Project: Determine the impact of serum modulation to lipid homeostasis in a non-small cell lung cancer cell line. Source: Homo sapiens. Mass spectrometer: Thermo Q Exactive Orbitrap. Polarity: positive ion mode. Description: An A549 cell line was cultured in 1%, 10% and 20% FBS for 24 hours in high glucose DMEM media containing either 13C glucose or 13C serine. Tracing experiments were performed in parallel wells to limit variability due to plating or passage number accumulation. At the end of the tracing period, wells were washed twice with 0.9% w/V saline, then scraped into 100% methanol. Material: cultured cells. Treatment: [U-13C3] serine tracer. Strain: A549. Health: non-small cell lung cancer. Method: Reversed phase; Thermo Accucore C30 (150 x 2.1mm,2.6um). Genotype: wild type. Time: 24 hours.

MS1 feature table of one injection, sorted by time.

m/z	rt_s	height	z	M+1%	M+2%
1163.355	1105	7.0e5	-	-	-
1298.093	1105	4.5e5	1	121	81
1163.860	1105	3.5e5	-	-	-
844.532	1105	2.7e5	-	-	-
760.297	1105	2.7e5	-	-	-
761.218	1105	2.4e5	-	-	-
759.074	1106	7.0e5	-	-	-
998.681	1106	5.1e5	-	-	-
766.537	1106	4.0e5	-	-	-
864.636	1106	3.7e5	-	-	-
760.023	1106	3.2e5	-	-	-
220.842	1106	3.2e5	-	-	-
672.488	1106	2.9e5	-	-	-
220.058	1106	5.8e5	-	-	-
585.523	1106	4.2e5	-	-	-
760.840	1106	3.9e5	-	-	-
502.497	1106	1.4e5	-	-	-
783.066	1107	6.3e5	-	-	-
1140.367	1107	3.8e5	2	165	-
1149.846	1107	3.2e5	-	-	-
559.507	1107	1.5e5	-	-	-
786.085	1107	5.7e5	-	-	-
780.058	1107	3.0e5	-	-	-
761.143	1107	2.9e5	-	-	-
1162.353	1108	5.7e5	-	-	-
791.611	1108	3.1e5	-	-	-
999.684	1108	2.7e5	-	-	-
1159.349	1108	2.0e5	-	-	-
220.061	1108	1.7e5	-	-	-
760.362	1108	4.9e5	-	-	-
800.545	1108	4.3e5	-	-	-
1153.877	1108	3.8e5	-	-	-
823.602	1109	2.5e5	-	-	-
818.567	1109	4.6e5	-	-	-
570.571	1109	3.2e5	-	-	-
202.259	1109	1.7e5	-	-	-
201.608	1109	1.2e5	-	-	-
200.026	1109	9.3e4	-	-	-
1331.156	1110	6.3e5	1	75	-
712.524	1110	6.3e5	-	-	-
798.091	1110	6.1e5	-	-	-
802.622	1110	6.0e5	-	-	-
1357.168	1110	2.5e5	1	66	-
201.606	1110	1.9e5	-	-	-
219.282	1110	1.3e5	-	-	-
271.311	1110	9.8e4	-	-	-
796.075	1111	6.7e5	-	-	-
202.257	1111	3.7e5	-	-	-
617.466	1111	3.7e5	-	-	-
814.534	1111	2.9e5	-	-	-
704.521	1111	2.2e5	-	-	-
1162.854	1111	7.1e5	-	-	-
651.532	1111	4.5e5	1	58	-
1175.362	1112	5.3e5	2	125	-
605.550	1112	3.0e5	-	-	-
713.527	1112	2.5e5	-	-	-
593.559	1112	2.2e5	-	-	-
791.589	1112	2.2e5	-	-	-
783.634	1112	5.7e5	-	-	-
1188.365	1112	2.4e5	-	-	-
606.553	1112	1.9e5	-	-	-
922.288	1112	1.8e5	-	-	-
588.314	1112	1.3e5	-	-	-
694.529	1113	6.6e5	1	48	-
1225.339	1113	3.8e5	-	-	-
876.568	1113	2.4e5	-	-	-
723.509	1113	1.9e5	-	-	-
614.178	1113	1.8e5	-	-	-
572.488	1113	1.6e5	-	-	-
468.389	1113	1.5e5	-	-	-
470.259	1113	1.3e5	-	-	-
882.604	1113	7.9e5	1	70	34
798.253	1113	6.9e5	1	32	-
1189.374	1113	3.0e5	2	92	-
850.249	1113	2.4e5	-	-	-
817.567	1113	2.4e5	-	-	-
551.502	1113	2.1e5	-	-	-
1148.324	1113	2.1e5	-	-	-
508.019	1113	1.9e5	-	-	-
752.603	1113	1.8e5	-	-	-
275.257	1113	1.1e5	-	-	-
492.440	1114	5.6e5	-	-	-
624.235	1114	4.6e5	1	53	33
807.606	1114	2.8e5	-	-	-
818.426	1114	2.4e5	-	-	-
784.640	1114	2.2e5	-	-	-
267.171	1114	2.0e5	-	-	-
372.100	1114	1.6e5	-	-	-
557.408	1114	1.5e5	-	-	-
797.082	1115	3.7e5	-	-	-
814.611	1115	3.4e5	-	-	-
336.310	1115	1.6e5	-	-	-
596.290	1115	1.1e5	-	-	-
859.601	1115	4.0e5	-	-	-
848.555	1115	3.3e5	-	-	-
607.391	1115	2.3e5	-	-	-
563.466	1115	9.7e4	-	-	-
708.581	1116	4.1e5	-	-	-
803.576	1116	2.1e5	-	-	-
888.441	1116	2.0e5	-	-	-
363.252	1116	1.3e5	-	-	-
620.564	1116	2.1e5	-	-	-
728.602	1116	1.8e5	-	-	-
367.268	1116	9.9e4	-	-	-
757.621	1117	7.2e5	1	46	-
388.342	1117	2.8e5	-	-	-
802.572	1117	2.3e5	-	-	-
849.558	1117	2.0e5	-	-	-
956.846	1117	1.8e5	-	-	-
509.474	1117	1.6e5	-	-	-
848.612	1117	1.6e5	-	-	-
411.361	1117	1.5e5	-	-	-
920.619	1117	1.5e5	-	-	-
840.626	1117	1.0e5	-	-	-
748.527	1117	3.5e5	1	53	-
690.544	1117	1.4e5	-	-	-
281.050	1117	1.2e5	-	-	-
772.522	1118	7.3e5	-	-	-
807.572	1118	2.4e5	-	-	-
604.509	1118	2.3e5	-	-	-
858.598	1119	5.6e5	-	-	-
806.605	1119	4.0e5	-	-	-
585.523	1119	2.4e5	-	-	-
822.625	1119	2.2e5	-	-	-
552.272	1119	1.7e5	-	-	-
1146.327	1119	1.5e5	-	-	-
907.673	1119	1.4e5	-	-	-
861.667	1119	3.6e5	1	80	-
788.515	1119	3.6e5	1	49	-
846.633	1119	3.2e5	1	69	-
782.510	1119	2.7e5	-	-	-
761.219	1119	2.6e5	-	-	-
810.092	1119	2.1e5	-	-	-
556.441	1119	1.6e5	-	-	-
708.510	1119	1.4e5	-	-	-
578.498	1119	1.3e5	-	-	-
310.143	1119	1.2e5	-	-	-
267.171	1119	1.2e5	-	-	-
604.347	1119	1.0e5	-	-	-
609.523	1120	3.5e5	1	63	-
790.587	1120	3.0e5	-	-	-
848.513	1120	1.3e5	-	-	-
516.291	1120	1.2e5	-	-	-
350.326	1120	1.2e5	-	-	-
651.144	1120	1.2e5	-	-	-
406.137	1120	1.0e5	-	-	-
666.637	1120	3.5e5	-	-	-
806.569	1120	2.4e5	-	-	-
773.612	1120	1.8e5	-	-	-
693.560	1120	1.8e5	-	-	-
512.415	1120	1.7e5	-	-	-
907.257	1120	1.3e5	-	-	-
729.552	1121	3.4e5	-	-	-
615.450	1121	1.6e5	-	-	-
505.508	1121	1.6e5	-	-	-
372.318	1121	1.4e5	-	-	-
667.642	1122	1.9e5	-	-	-
714.541	1123	6.8e5	1	47	-
764.559	1123	5.7e5	-	-	-
597.524	1123	2.0e5	-	-	-
214.781	1123	9.9e4	-	-	-
744.206	1123	4.3e5	1	61	-
806.508	1123	3.3e5	-	-	-
341.304	1123	2.9e5	-	-	-
808.514	1123	2.0e5	-	-	-
708.545	1123	1.4e5	-	-	-
570.508	1123	1.3e5	-	-	-
572.307	1123	1.2e5	-	-	-
687.560	1123	1.2e5	-	-	-
292.132	1123	1.1e5	-	-	-
696.650	1124	7.7e5	1	49	-
605.551	1124	7.0e5	-	-	-
501.382	1124	2.5e5	-	-	-
704.210	1124	1.7e5	-	-	-
908.237	1124	1.6e5	-	-	-
654.553	1124	1.6e5	-	-	-
972.248	1124	1.3e5	-	-	-
315.195	1124	1.2e5	-	-	-
540.534	1125	7.5e5	1	42	-
542.541	1125	5.3e5	1	16	-
812.516	1125	4.5e5	1	57	80
600.467	1125	1.8e5	-	-	-
356.069	1125	1.4e5	-	-	-
765.563	1125	3.4e5	-	-	-
712.607	1125	1.6e5	1	71	-
746.203	1125	1.4e5	-	-	-
1006.650	1125	1.4e5	-	-	-
808.519	1125	1.4e5	-	-	-
521.503	1126	6.7e5	-	-	-
606.554	1126	3.7e5	-	-	-
757.593	1126	3.1e5	-	-	-
653.549	1126	2.6e5	-	-	-
1040.333	1126	2.4e5	1	84	91
367.268	1126	1.2e5	-	-	-
310.143	1126	1.1e5	-	-	-
884.611	1126	1.0e5	-	-	-
828.641	1127	5.0e5	-	-	-
816.549	1127	3.6e5	1	34	37
852.631	1127	2.6e5	-	-	-
454.337	1127	2.1e5	-	-	-
809.623	1127	1.9e5	-	-	-
784.641	1127	1.5e5	-	-	-
773.529	1127	1.4e5	-	-	-
906.671	1127	1.3e5	-	-	-
496.275	1127	1.2e5	-	-	-
538.163	1127	1.1e5	-	-	-
782.509	1127	9.4e4	-	-	-
832.658	1127	3.0e5	-	-	-
690.544	1127	1.7e5	-	-	-
846.597	1127	1.5e5	-	-	-
249.133	1127	1.4e5	-	-	-
588.353	1127	1.2e5	-	-	-
707.541	1128	3.2e5	-	-	-
755.607	1128	1.4e5	-	-	-
1146.327	1128	1.3e5	-	-	-
876.568	1128	1.3e5	-	-	-
808.619	1128	3.9e5	-	-	-
731.538	1128	1.1e5	-	-	-
851.631	1129	4.4e5	-	-	-
288.257	1129	3.8e5	-	-	-
815.552	1129	2.8e5	-	-	-
704.578	1129	2.1e5	-	-	-
850.249	1129	1.9e5	-	-	-
816.585	1129	1.7e5	-	-	-
759.639	1129	1.6e5	-	-	-
1060.274	1129	1.5e5	-	-	-
572.488	1129	1.3e5	-	-	-
755.540	1129	1.2e5	-	-	-
804.588	1129	9.5e4	-	-	-
332.320	1129	6.0e5	-	-	-
596.469	1129	2.7e5	1	57	-
849.617	1129	2.0e5	-	-	-
867.543	1129	9.5e4	-	-	-
1057.274	1130	3.9e5	1	72	58
1056.275	1130	3.1e5	-	-	-
559.517	1130	1.8e5	-	-	-
778.612	1130	1.8e5	-	-	-
591.534	1130	1.2e5	-	-	-
696.686	1130	1.2e5	-	-	-
877.651	1130	1.2e5	-	-	-
522.507	1131	2.3e5	-	-	-
574.534	1131	1.6e5	-	-	-
844.621	1131	1.5e5	-	-	-
788.516	1131	2.0e5	1	45	-
708.510	1131	1.6e5	-	-	-
848.514	1131	1.2e5	-	-	-
691.511	1131	9.3e4	-	-	-
811.657	1132	6.6e5	-	-	-
884.613	1132	1.5e5	-	-	-
612.542	1132	1.4e5	-	-	-
282.279	1132	1.3e5	-	-	-
241.101	1132	1.2e5	-	-	-
590.229	1132	9.7e4	-	-	-
686.555	1132	2.5e5	-	-	-
771.637	1132	2.3e5	-	-	-
538.145	1132	1.0e5	-	-	-
512.379	1132	9.2e4	-	-	-
539.542	1133	2.1e5	-	-	-
876.646	1133	2.1e5	-	-	-
840.587	1133	1.4e5	-	-	-
850.553	1133	1.3e5	-	-	-
465.428	1133	1.1e5	-	-	-
209.081	1133	9.6e4	-	-	-
848.614	1133	3.0e5	-	-	-
560.471	1133	2.4e5	-	-	-
585.523	1133	1.9e5	-	-	-
835.668	1133	1.2e5	-	-	-
845.624	1133	1.2e5	-	-	-
450.232	1133	1.1e5	-	-	-
778.231	1133	1.0e5	-	-	-
924.270	1133	9.2e4	-	-	-
804.490	1133	9.1e4	-	-	-
553.368	1134	3.3e5	1	34	-
663.496	1134	3.3e5	1	46	-
611.539	1134	2.4e5	-	-	-
746.626	1134	2.1e5	1	54	-
796.523	1134	1.5e5	-	-	-
772.641	1134	1.4e5	-	-	-
908.258	1134	1.1e5	-	-	-
240.232	1134	9.7e4	-	-	-
319.284	1134	9.1e4	-	-	-
481.157	1135	1.0e5	-	-	-
757.557	1135	3.2e5	-	-	-
816.626	1135	2.1e5	-	-	-
406.138	1135	1.5e5	-	-	-
783.642	1135	1.3e5	-	-	-
802.576	1135	1.3e5	-	-	-
641.514	1135	1.1e5	-	-	-
792.091	1135	9.4e4	-	-	-
540.534	1136	3.5e5	1	39	-
925.270	1136	1.1e5	-	-	-
269.069	1136	9.3e4	-	-	-
820.522	1136	2.5e5	1	41	-
689.512	1136	2.4e5	-	-	-
786.252	1136	1.5e5	-	-	-
1280.855	1136	1.4e5	-	-	-
1282.861	1136	1.3e5	-	-	-
851.577	1136	1.3e5	-	-	-
824.643	1136	1.2e5	-	-	-
799.631	1136	9.9e4	-	-	-
535.502	1136	9.7e4	-	-	-
604.348	1136	9.6e4	-	-	-
721.582	1137	4.8e5	-	-	-
635.539	1137	2.0e5	-	-	-
722.703	1137	1.5e5	-	-	-
742.562	1137	1.3e5	-	-	-
934.638	1137	1.1e5	-	-	-
224.063	1137	9.7e4	-	-	-
747.599	1137	8.3e5	-	-	-
503.107	1137	3.3e5	1	28	-
415.036	1137	1.8e5	-	-	-
322.077	1137	1.7e5	-	-	-
864.569	1137	1.6e5	-	-	-
285.100	1137	1.3e5	-	-	-
743.195	1137	1.2e5	-	-	-
326.129	1137	1.1e5	-	-	-
798.588	1138	4.1e5	-	-	-
784.573	1138	3.8e5	-	-	-
850.573	1138	1.9e5	-	-	-
1263.831	1138	1.6e5	-	-	-
341.099	1138	1.4e5	-	-	-
741.196	1138	1.3e5	-	-	-
685.436	1138	1.2e5	-	-	-
357.066	1138	1.2e5	-	-	-
881.559	1138	1.1e5	-	-	-
854.541	1138	1.1e5	-	-	-
742.197	1138	1.0e5	-	-	-
741.562	1139	7.0e5	-	-	-
860.614	1139	5.9e5	1	47	-
780.552	1139	3.1e5	-	-	-
725.162	1139	2.1e5	1	56	-
373.097	1139	1.8e5	-	-	-
799.660	1139	1.5e5	-	-	-
359.028	1139	1.5e5	-	-	-
484.348	1139	1.4e5	-	-	-
1265.836	1139	1.3e5	-	-	-
343.105	1139	1.3e5	-	-	-
850.630	1139	6.3e5	-	-	-
820.586	1139	4.4e5	1	65	-
793.591	1139	4.0e5	-	-	-
692.691	1139	1.9e5	1	62	-
708.545	1139	1.7e5	-	-	-
782.546	1139	1.3e5	-	-	-
924.269	1139	9.9e4	-	-	-
755.578	1140	3.9e5	-	-	-
773.615	1140	3.3e5	-	-	-
797.652	1140	7.3e5	-	-	-
596.566	1140	3.7e5	-	-	-
617.550	1140	1.8e5	-	-	-
842.602	1140	1.4e5	-	-	-
817.588	1141	2.5e5	-	-	-
816.551	1141	1.6e5	-	-	-
996.308	1141	1.5e5	1	97	-
846.599	1141	1.1e5	-	-	-
269.190	1141	1.1e5	-	-	-
591.534	1141	5.1e5	1	38	-
360.323	1141	1.7e5	-	-	-
350.326	1141	1.0e5	-	-	-
754.535	1142	5.3e5	1	39	26
781.555	1142	1.5e5	-	-	-
776.517	1142	1.2e5	-	-	-
920.352	1143	6.3e5	1	40	-
905.353	1143	5.1e5	1	36	-
629.550	1143	4.6e5	1	40	-
652.659	1143	3.5e5	1	56	-
798.656	1143	3.2e5	-	-	-
1197.630	1143	2.1e5	1	96	-
698.510	1143	1.7e5	-	-	-
254.161	1143	1.6e5	-	-	-
597.568	1143	1.5e5	-	-	-
901.320	1143	1.4e5	-	-	-
235.119	1143	1.1e5	-	-	-
403.232	1143	1.0e5	-	-	-
909.258	1143	9.4e4	-	-	-
898.249	1143	3.1e5	1	44	-
364.261	1143	1.7e5	-	-	-
752.639	1143	1.1e5	-	-	-
793.553	1144	1.2e5	-	-	-
765.561	1144	1.0e5	-	-	-
746.509	1144	4.9e5	-	-	-
827.663	1144	4.5e5	1	54	-
614.180	1144	1.2e5	-	-	-
980.278	1144	1.0e5	-	-	-
622.649	1145	4.5e5	1	54	-
846.636	1145	3.6e5	1	43	-
477.477	1145	3.1e5	-	-	-
914.663	1145	2.2e5	1	69	-
740.500	1145	1.7e5	-	-	-
635.633	1145	1.2e5	-	-	-
391.284	1145	1.1e5	-	-	-
250.038	1145	9.9e4	-	-	-
587.539	1145	3.9e5	1	31	-
605.622	1145	2.9e5	1	37	-
462.297	1145	1.9e5	-	-	-
1164.288	1145	1.2e5	-	-	-
292.133	1145	1.1e5	-	-	-
816.587	1146	5.0e5	-	-	-
772.523	1146	1.8e5	-	-	-
322.185	1146	1.0e5	-	-	-
301.179	1146	9.7e4	-	-	-
